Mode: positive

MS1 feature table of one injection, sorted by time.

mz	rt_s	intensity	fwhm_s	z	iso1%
236.941	5	8.1e0	4	-	-
102.021	5	9.1e0	3	-	-
130.969	9	4.4e1	27	-	-
135.946	9	9.1e0	6	-	-
186.959	11	2.9e1	10	-	-
107.950	11	1.2e1	4	-	-
241.889	12	1.1e1	4	-	-
195.917	12	8.1e0	11	-	-
102.016	13	8.5e0	6	-	-
115.969	15	8.1e0	4	-	-
114.970	17	1.4e1	4	-	-
145.937	20	2.7e1	3	-	-
135.950	20	1.6e1	4	-	-
128.954	21	3.8e1	26	-	-
112.957	21	1.2e1	9	-	-
186.960	22	2.1e1	7	-	-
107.952	23	8.1e0	8	-	-
143.962	25	1.9e1	14	-	-
118.946	25	1.2e1	5	-	-
135.948	25	1.7e1	15	-	-
114.970	27	1.2e1	7	-	-
142.966	28	1.3e1	6	-	-
195.914	28	9.1e0	7	-	-
117.936	29	2.9e1	5	-	-
186.962	29	2.6e1	8	-	-
135.953	32	1.4e1	6	-	-
130.971	32	3.8e1	5	-	-
262.860	33	1.0e1	3	-	-
143.964	34	2.6e1	8	-	-
102.014	34	8.3e0	10	-	-
143.967	34	2.2e1	10	-	-
149.955	35	8.1e0	3	-	-
142.963	38	1.2e1	4	-	-
146.168	41	4.4e1	4	-	-
105.006	42	3.4e1	3	-	-
296.948	42	5.2e1	3	-	-
644.873	42	3.9e1	4	-	-
556.861	42	3.2e1	3	-	-
117.948	42	2.4e1	4	-	-
110.269	42	2.3e1	2	-	-
682.826	42	2.1e1	3	-	-
203.975	42	2.0e1	3	-	-
783.806	42	1.4e1	3	-	-
680.831	42	1.4e1	3	-	-
929.759	42	1.1e1	3	-	-
101.027	42	1.1e1	4	-	-
107.005	42	9.0e0	4	-	-
526.904	43	5.2e1	4	-	-
525.904	43	4.8e1	3	-	-
300.911	43	4.6e1	3	-	-
256.944	43	3.4e1	4	-	-
301.897	43	3.3e1	3	-	-
115.992	43	2.5e1	3	-	-
130.023	43	2.4e1	4	-	-
442.879	43	2.2e1	4	-	-
272.948	43	2.2e1	3	-	-
232.928	43	2.0e1	4	-	-
785.814	43	1.6e1	3	-	-
868.835	43	1.6e1	4	-	-
784.833	43	1.1e1	4	-	-
441.881	43	4.0e1	3	-	-
153.038	43	2.8e1	3	-	-
555.869	43	2.6e1	4	-	-
133.003	43	2.6e1	4	-	-
242.008	43	1.8e1	4	-	-
153.955	43	1.4e1	4	-	-
100.028	44	4.3e1	4	-	-
263.936	44	3.5e1	4	-	-
123.044	44	2.9e1	4	-	-
714.652	46	5.0e1	3	-	-
947.559	46	3.5e1	2	-	-
955.553	47	4.6e1	3	-	-
762.667	47	4.6e1	4	-	-
972.496	47	4.7e1	2	-	-
1088.476	48	5.1e1	4	-	-
545.730	48	5.0e1	3	-	-
1005.526	48	4.3e1	5	-	-
990.506	48	4.6e1	2	-	-
116.038	50	2.7e1	2	-	-
120.068	51	4.2e1	3	-	-
131.057	51	3.9e1	4	-	-
109.030	51	1.4e1	2	-	-
388.924	51	1.2e1	3	-	-
149.068	51	4.3e1	2	-	-
177.066	52	3.6e1	4	-	-
118.087	52	3.3e1	4	-	-
145.056	52	1.5e1	5	-	-
203.058	52	2.8e1	3	-	-
133.059	52	1.9e1	3	-	-
221.030	52	1.2e1	3	-	-
114.976	53	1.4e1	5	-	-
159.054	53	3.3e1	3	-	-
202.955	53	1.8e1	4	-	-
161.096	56	4.4e1	4	-	-
1125.323	56	5.3e1	3	-	-
109.029	56	4.2e1	2	-	-
360.155	56	3.7e1	4	-	-
115.043	56	3.5e1	4	-	-
900.211	56	3.4e1	3	-	-
652.237	56	3.3e1	3	-	-
128.043	56	2.2e1	3	-	-
120.070	56	1.3e1	4	-	-
1227.367	57	2.9e1	3	-	-
189.043	57	2.9e1	6	-	-
225.024	57	2.9e1	3	-	-
143.038	57	2.3e1	6	-	-
106.050	57	1.3e1	5	-	-
836.125	57	4.6e1	4	-	-
115.040	57	4.2e1	6	-	-
1067.331	57	4.1e1	2	-	-
112.053	57	3.6e1	3	-	-
709.218	57	2.2e1	4	-	-
385.097	57	2.2e1	5	-	-
337.088	58	2.9e1	3	-	-
838.146	58	2.7e1	4	-	-
247.049	59	5.0e1	6	-	-
859.119	59	4.4e1	4	-	-
265.021	59	4.3e1	6	-	-
157.015	59	2.7e1	7	-	-
258.118	59	1.4e1	4	-	-
531.072	59	3.5e1	4	-	-
874.074	59	2.5e1	3	-	-
553.066	59	1.9e1	3	-	-
463.066	59	1.8e1	5	-	-
382.951	59	1.5e1	5	-	-
277.975	60	5.2e1	3	-	-
275.993	60	4.7e1	2	-	-
219.032	60	9.1e0	2	-	-
494.015	61	1.9e1	6	-	-
460.202	61	4.3e1	3	-	-
231.969	61	1.4e1	4	-	-
497.015	61	1.0e1	4	-	-
174.892	62	1.4e1	5	-	-
285.921	62	1.3e1	5	-	-
533.063	62	1.1e1	2	-	-
476.165	63	9.1e0	5	-	-
394.987	64	1.6e1	3	-	-
205.956	65	3.0e1	11	1	15
157.018	65	2.5e1	4	-	-
130.051	66	2.8e1	8	-	-
531.073	66	1.5e1	4	-	-
210.944	66	1.2e1	2	-	-
189.958	66	9.0e0	7	-	-
277.035	66	4.8e1	7	-	-
321.972	66	3.3e1	4	-	-
231.976	66	2.3e1	3	-	-
368.007	66	1.3e1	4	-	-
159.948	66	9.1e0	4	-	-
322.976	67	3.9e1	8	-	-
189.045	67	2.3e1	6	-	-
185.014	67	2.3e1	5	-	-
334.975	67	1.7e1	8	-	-
128.950	68	1.3e1	5	-	-
348.075	68	2.5e1	5	-	-
363.003	69	3.6e1	7	-	-
139.040	69	1.3e1	5	-	-
276.125	70	2.9e1	3	-	-
128.955	70	2.1e1	3	-	-
247.043	71	2.1e1	8	-	-
129.021	72	1.4e1	3	-	-
277.110	72	1.2e1	7	-	-
152.067	72	1.2e1	4	-	-
189.041	73	1.4e1	3	-	-
130.053	73	1.4e1	4	-	-
114.975	73	1.3e1	3	-	-
148.063	75	2.1e1	4	-	-
143.961	75	2.0e1	4	-	-
397.052	75	1.2e1	3	-	-
128.954	77	3.0e1	13	-	-
143.964	77	1.6e1	6	-	-
275.995	77	1.6e1	5	-	-
460.212	77	1.3e1	4	-	-
115.044	78	1.8e1	6	-	-
189.045	78	2.0e1	4	-	-
259.969	78	1.1e1	5	-	-
244.100	78	9.1e0	4	-	-
136.068	79	4.2e1	4	-	-
161.098	79	3.4e1	3	-	-
101.025	79	1.1e1	4	-	-
113.969	80	2.6e1	6	-	-
149.951	80	8.1e0	4	-	-
117.937	81	1.1e1	11	-	-
322.092	81	1.7e1	4	-	-
111.027	81	9.8e0	3	-	-
128.957	82	2.6e1	6	-	-
143.034	83	2.1e1	6	-	-
433.965	83	9.1e0	6	-	-
175.026	85	1.8e1	2	-	-
134.048	85	1.2e1	2	-	-
115.040	85	1.1e1	4	-	-
102.058	85	9.5e0	3	-	-
465.969	85	1.8e1	4	-	-
191.026	85	9.1e0	5	-	-
449.970	86	9.1e0	4	-	-
308.096	86	2.8e1	4	-	-
212.957	86	1.0e1	4	-	-
114.973	86	9.3e0	3	-	-
257.949	87	1.9e1	3	-	-
189.041	87	1.8e1	6	-	-
123.008	88	2.7e1	4	-	-
228.050	88	2.6e1	3	-	-
299.968	88	2.0e1	4	-	-
320.143	88	1.7e1	3	-	-
223.070	89	1.0e1	4	-	-
409.021	89	4.9e1	3	-	-
442.983	89	2.5e1	3	-	-
363.549	89	1.0e1	3	-	-
147.031	90	3.2e1	4	-	-
263.963	90	2.3e1	2	-	-
130.055	90	1.7e1	4	-	-
293.576	90	1.5e1	3	-	-
187.115	90	1.9e1	5	-	-
287.981	91	2.9e1	4	-	-
346.132	91	2.5e1	6	1	16
277.035	91	2.2e1	12	-	-
115.042	91	1.1e1	7	-	-
297.090	91	8.1e0	3	-	-
188.098	92	2.0e1	5	-	-
166.079	92	9.3e0	4	-	-
128.951	94	2.3e1	5	-	-
115.966	95	8.1e0	5	-	-
170.087	96	1.8e1	5	-	-
263.960	96	1.2e1	4	-	-
228.970	98	5.0e1	4	-	-
104.111	99	1.1e1	10	-	-
124.051	99	2.5e1	6	-	-
182.083	99	2.1e1	3	-	-
121.069	100	2.2e1	6	-	-
166.064	102	3.7e1	3	-	-
538.137	102	1.1e1	4	-	-
322.587	102	3.4e1	14	-	-
114.976	102	1.3e1	3	-	-
143.960	104	1.4e1	8	-	-
117.938	106	2.0e1	8	-	-
143.965	106	1.5e1	4	-	-
135.949	106	1.0e1	9	-	-
193.929	106	1.0e1	7	-	-
128.956	107	3.3e1	11	-	-
323.593	107	9.6e0	7	-	-
104.107	107	9.1e0	3	-	-
114.973	108	1.3e1	7	-	-
140.991	108	8.2e0	5	-	-
323.089	108	1.9e1	7	-	-
385.097	108	1.6e1	4	-	-
323.082	109	2.1e1	5	-	-
330.064	109	5.1e1	3	-	-
111.025	109	8.6e0	5	-	-
310.150	111	9.9e0	5	-	-
158.008	111	1.7e1	2	-	-
229.160	112	4.6e1	6	-	-
362.005	112	9.1e0	5	-	-
666.079	113	4.6e1	4	1	56
298.568	113	4.6e1	3	-	-
119.054	113	3.6e1	4	-	-
409.089	113	1.8e1	5	-	-
243.045	113	1.8e1	4	-	-
471.053	113	1.2e1	3	-	-
124.053	113	8.1e0	3	-	-
538.130	113	4.3e1	5	-	-
269.167	113	3.6e1	4	-	-
219.137	113	2.5e1	3	-	-
213.983	113	2.3e1	3	-	-
485.117	113	1.9e1	6	-	-
102.022	113	1.2e1	5	-	-
334.041	113	1.0e1	2	-	-
188.995	113	1.0e1	4	-	-
139.007	114	8.1e0	5	-	-
145.966	115	1.2e1	4	-	-
189.124	115	1.7e1	3	-	-
188.057	115	1.5e1	2	-	-
170.046	116	5.2e1	4	-	-
130.969	117	3.2e1	30	-	-
636.079	117	1.1e1	2	-	-
462.255	117	1.8e1	3	-	-
121.067	118	2.1e1	3	-	-
270.111	119	3.3e1	4	-	-
247.137	120	2.8e1	3	-	-
241.159	120	2.6e1	8	-	-
114.973	120	1.3e1	13	-	-
143.963	120	1.2e1	10	-	-
194.119	121	9.1e0	3	-	-
128.957	121	3.1e1	7	-	-
115.965	121	9.1e0	5	-	-
258.148	122	1.7e1	3	-	-
116.073	122	2.5e1	3	-	-
111.027	122	1.2e1	6	-	-
284.103	123	5.2e1	3	-	-
113.965	126	3.6e1	4	-	-
261.150	126	2.6e1	2	1	12
130.053	126	1.0e1	3	-	-
145.932	128	1.4e1	5	-	-
112.960	128	1.0e1	4	-	-
123.052	130	1.2e1	3	-	-
117.934	131	9.1e0	5	-	-
130.970	132	4.7e1	16	-	-
141.963	133	5.1e1	43	1	18
111.978	133	9.1e0	5	-	-
117.942	134	1.4e1	4	-	-
269.114	134	1.9e1	5	-	-
111.026	134	1.7e1	8	-	-
115.969	134	1.4e1	3	-	-
114.971	135	1.2e1	5	-	-
203.142	136	2.8e1	4	-	-
158.007	136	2.8e1	8	-	-
142.967	138	1.0e1	4	-	-
189.129	140	3.2e1	2	-	-
102.013	140	1.2e1	7	-	-
117.935	140	8.1e0	5	-	-
186.962	140	2.3e1	5	-	-
112.021	140	8.7e0	5	-	-
142.961	141	1.2e1	3	-	-
128.955	141	4.2e1	10	-	-
111.024	144	1.7e1	6	-	-
117.939	144	1.3e1	8	-	-
158.007	145	2.5e1	10	-	-
115.969	145	1.1e1	5	-	-
114.971	146	8.8e0	4	-	-
120.081	146	8.6e0	6	-	-
169.058	146	2.2e1	4	-	-
215.142	147	1.5e1	3	-	-
112.960	147	8.2e0	15	-	-
247.135	148	3.9e1	3	-	-
111.020	148	2.0e1	5	-	-
186.959	148	2.0e1	5	-	-
117.939	149	1.1e1	3	-	-
452.176	150	1.4e1	3	-	-
338.113	150	1.3e1	2	-	-
116.075	150	1.0e1	5	-	-
130.011	152	1.4e1	13	-	-
111.982	152	9.1e0	7	-	-
102.016	153	1.2e1	5	-	-
149.062	153	3.8e1	3	-	-
107.051	153	1.8e1	3	-	-
139.987	153	1.1e1	4	-	-
131.051	154	5.1e1	3	-	-
112.017	155	1.0e1	6	-	-
311.122	155	1.7e1	4	-	-
130.970	156	5.2e1	43	-	-
145.933	156	1.8e1	12	-	-
434.164	156	2.5e1	4	-	-
159.967	157	8.2e0	4	-	-
422.174	159	1.4e1	7	-	-
203.141	160	3.1e1	3	-	-
186.960	160	2.7e1	7	-	-
382.175	160	1.5e1	3	-	-
112.019	161	9.1e0	3	-	-
308.096	162	3.4e1	5	-	-
114.974	163	1.3e1	19	-	-
128.955	163	4.2e1	20	-	-
290.181	164	1.6e1	4	-	-
331.208	164	1.3e1	5	-	-
110.017	164	1.0e1	5	-	-
279.141	165	2.8e1	3	-	-
158.006	165	2.6e1	8	-	-
112.960	166	1.3e1	6	-	-
260.167	167	1.8e1	4	-	-
130.011	168	1.2e1	9	-	-
115.966	169	1.0e1	10	-	-
145.935	170	1.4e1	7	-	-
203.145	171	5.3e1	4	-	-
141.963	171	4.2e1	53	-	-
111.987	171	1.2e1	9	-	-
128.952	174	4.4e1	9	-	-
158.007	174	2.8e1	6	-	-
235.154	174	1.2e1	3	-	-
112.956	174	1.0e1	4	-	-
112.961	175	1.0e1	6	-	-
112.019	177	1.0e1	8	-	-
130.016	178	1.4e1	3	-	-
332.224	178	8.7e0	4	-	-
115.967	179	1.1e1	4	-	-
158.007	179	3.3e1	27	-	-
186.963	180	3.0e1	7	-	-
111.986	181	1.2e1	7	-	-
114.971	182	1.1e1	5	-	-
142.967	182	9.1e0	3	-	-
128.955	183	4.1e1	60	-	-
298.100	183	2.5e1	4	-	-
115.964	183	9.1e0	3	-	-
130.011	184	1.2e1	4	-	-
112.960	185	1.1e1	4	-	-
231.175	185	3.4e1	3	-	-
102.019	185	1.1e1	4	-	-
112.018	186	1.1e1	5	-	-
235.148	186	3.3e1	4	-	-
186.962	187	2.8e1	11	-	-
100.511	188	9.1e0	5	-	-
111.990	190	1.0e1	4	-	-
288.201	190	9.1e0	3	-	-
145.934	191	1.6e1	7	-	-
114.973	191	1.4e1	9	-	-
223.110	191	2.1e1	2	-	-
171.998	191	9.1e0	4	-	-
146.064	192	3.6e1	2	-	-
130.068	192	1.9e1	3	-	-
115.965	192	1.3e1	6	-	-
307.169	193	5.1e1	3	-	-
353.093	194	2.2e1	4	-	-
111.984	194	1.3e1	4	-	-
172.003	195	8.1e0	7	-	-
